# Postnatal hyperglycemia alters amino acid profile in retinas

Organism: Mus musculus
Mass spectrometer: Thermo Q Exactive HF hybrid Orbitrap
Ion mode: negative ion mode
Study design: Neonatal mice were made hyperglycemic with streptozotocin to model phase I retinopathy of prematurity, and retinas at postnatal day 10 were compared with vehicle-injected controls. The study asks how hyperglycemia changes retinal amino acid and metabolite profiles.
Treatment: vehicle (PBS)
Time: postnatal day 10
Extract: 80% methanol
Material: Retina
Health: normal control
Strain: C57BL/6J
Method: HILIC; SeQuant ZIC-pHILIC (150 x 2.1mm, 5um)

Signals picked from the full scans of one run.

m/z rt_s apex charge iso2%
130.0399 478 4.6e4 - -
148.0099 478 4.3e4 - -
177.0772 478 4.2e4 - -
146.0128 478 3.8e4 - -
90.0086 478 3.3e4 - -
97.0395 478 3.0e4 - -
146.0759 478 2.9e4 - -
206.8364 478 2.7e4 - -
471.1634 478 2.6e4 1 -
187.0616 478 2.0e4 - -
300.9210 478 2.0e4 - -
229.0837 478 1.9e4 - -
184.0619 478 1.7e4 - -
300.8698 478 1.7e4 - -
160.0505 478 1.7e4 - -
137.0457 478 1.7e4 - -
116.0242 478 1.5e4 - -
493.1455 479 3.6e4 1 -
84.0443 479 2.0e4 - -
244.0312 479 1.8e4 - -
165.0771 479 1.7e4 - -
116.0341 481 1.5e5 - -
98.0236 481 1.1e5 - -
322.0086 481 8.9e4 1 -
320.0107 481 7.8e4 - -
337.0440 481 2.9e4 - -
173.0557 481 2.8e4 - -
104.0341 481 2.7e4 - -
231.0228 481 2.7e4 - -
318.9315 481 2.3e4 - -
168.0268 481 2.2e4 - -
238.1272 481 1.7e4 - -
224.8028 483 5.7e4 - -
188.0354 483 3.9e4 - -
74.0235 483 3.9e4 - -
148.0743 483 2.9e4 - -
203.1324 483 2.7e4 - -
226.8007 483 2.6e4 - -
201.1236 483 2.6e4 - -
286.0864 483 2.5e4 - -
284.0885 483 2.2e4 - -
125.0149 483 2.0e4 - -
189.0857 483 1.9e4 - -
294.0262 483 1.6e4 - -
232.0253 484 2.0e4 - -
79.9561 484 2.0e4 - -
372.1175 484 1.9e4 - -
157.0509 486 4.2e4 - -
148.0103 486 4.1e4 - -
124.9649 486 4.0e4 - -
125.9897 486 2.3e4 - -
263.0340 486 2.3e4 - -
159.0764 486 2.1e4 - -
160.0618 486 2.1e4 - -
223.0080 486 1.9e4 - -
407.1722 487 1.3e5 1 -
338.0727 487 1.3e5 1 71
93.0446 487 1.2e5 - -
298.9563 487 9.0e4 - -
116.0494 487 8.3e4 - -
351.0629 487 5.9e4 1 -
374.1154 487 4.7e4 1 -
393.0721 487 4.3e4 - -
209.9682 487 4.2e4 - -
153.0531 487 3.9e4 - -
204.0790 487 3.9e4 - -
414.1702 487 3.1e4 - -
320.0621 487 2.8e4 - -
322.0599 487 2.7e4 - -
216.0982 487 2.7e4 - -
100.0392 487 2.7e4 - -
146.9722 487 2.5e4 - -
149.0422 487 2.3e4 - -
655.2273 487 2.2e4 1 -
352.1333 487 2.0e4 - -
198.9534 487 1.9e4 - -
396.0973 487 1.8e4 - -
328.0225 487 1.7e4 - -
339.0863 487 1.5e4 - -
259.1295 488 8.8e4 1 -
377.0479 488 6.9e4 - -
174.0160 488 4.8e4 - -
156.0522 488 3.7e4 - -
148.0757 488 3.2e4 - -
142.0650 488 2.5e4 - -
346.0845 488 2.2e4 - -
132.8666 488 2.1e4 - -
376.9336 488 1.7e4 - -
265.0567 490 8.0e4 1 -
203.1344 490 4.6e4 - -
315.0389 490 3.8e4 - -
272.9717 490 2.4e4 - -
395.1093 490 2.0e4 - -
215.0223 490 2.0e4 - -
311.0617 490 1.6e4 - -
96.9762 491 9.4e4 - -
293.1141 491 7.5e4 1 -
381.0672 491 5.4e4 1 -
226.0672 491 4.4e4 - -
451.1362 491 3.9e4 1 -
94.9962 491 3.5e4 - -
331.0285 491 2.6e4 - -
246.0800 491 2.3e4 - -
369.0607 491 2.0e4 - -
299.0074 492 2.9e4 - -
377.0986 492 1.6e4 - -
136.0393 494 2.8e4 - -
205.8316 494 2.1e4 - -
121.0508 495 5.5e4 - -
446.1680 495 3.3e4 1 -
149.0444 495 3.2e4 - -
89.0388 495 3.0e4 - -
94.9631 495 3.0e4 - -
174.9538 495 3.0e4 - -
277.0244 495 2.6e4 - -
173.9565 496 4.4e4 - -
203.8336 496 2.6e4 - -
154.9462 498 6.2e4 - -
188.9385 498 3.7e4 - -
94.9963 498 3.2e4 - -
89.0382 499 3.5e4 - -
350.1090 499 2.7e4 - -
346.1003 499 2.4e4 - -
347.0728 499 1.9e4 - -
127.0753 499 1.9e4 - -
468.1498 499 1.8e4 - -
143.0063 499 1.7e4 - -
199.0368 499 1.6e4 - -
171.0652 501 1.3e5 1 -
243.1457 501 8.1e4 1 -
162.9590 501 3.6e4 - -
194.9390 501 2.9e4 - -
151.0581 501 2.7e4 - -
184.9670 501 2.2e4 - -
310.0355 501 1.8e4 - -
295.0416 501 1.6e4 - -
242.1450 501 1.6e4 - -
326.0602 502 5.5e4 1 -
166.9563 502 2.9e4 - -
243.0748 502 2.4e4 - -
264.0598 504 1.3e5 1 -
304.0524 504 6.6e4 - -
194.9902 504 2.1e4 - -
507.1457 504 2.1e4 - -
485.1638 504 2.0e4 - -
152.0221 505 4.2e4 - -
122.9664 505 3.4e4 - -
212.9999 505 2.4e4 - -
370.0242 505 1.9e4 - -
228.9312 505 1.9e4 - -
235.0079 505 1.8e4 - -
134.9719 505 1.7e4 - -
75.0075 506 1.5e5 - -
108.0191 506 5.5e4 - -
157.0510 506 3.5e4 - -
265.0438 506 3.3e4 - -
159.0666 506 3.2e4 - -
303.0592 506 2.5e4 - -
214.0210 506 1.9e4 - -
179.0551 509 8.4e4 - -
222.0976 509 5.3e4 - -
325.0419 509 4.6e4 - -
185.0922 509 4.5e4 - -
134.0270 509 4.3e4 - -
395.0954 509 3.0e4 - -
239.9583 509 1.9e4 - -
96.9762 511 9.8e4 - -
195.0435 511 6.5e4 - -
393.1277 511 5.1e4 1 -
415.1094 511 3.7e4 - -
417.0781 511 3.1e4 - -
346.0399 511 2.0e4 - -
437.0912 511 2.0e4 - -
343.0528 511 1.8e4 - -
153.0293 512 6.2e4 - -
187.0966 512 5.1e4 1 -
210.0763 512 4.1e4 - -
223.0273 512 1.8e4 - -
185.0422 512 1.7e4 - -
324.0578 513 5.5e4 1 33
784.1512 513 3.4e4 - -
416.0935 513 3.4e4 - -
175.0238 513 2.7e4 - -
150.0737 515 7.4e4 - -
150.0074 515 7.1e4 - -
236.0592 515 3.4e4 - -
171.0667 516 3.4e4 - -
191.0658 516 3.0e4 - -
129.0443 516 2.2e4 - -
173.0557 517 1.5e5 1 -
91.0387 517 2.4e4 - -
435.0890 517 2.3e4 - -
391.5713 517 1.8e4 - -
159.0288 519 3.7e4 - -
94.9629 519 3.2e4 - -
384.0500 519 3.0e4 - -
89.0083 519 2.9e4 - -
131.0224 519 1.8e4 - -
474.1227 520 3.7e4 - -
125.0344 520 2.6e4 - -
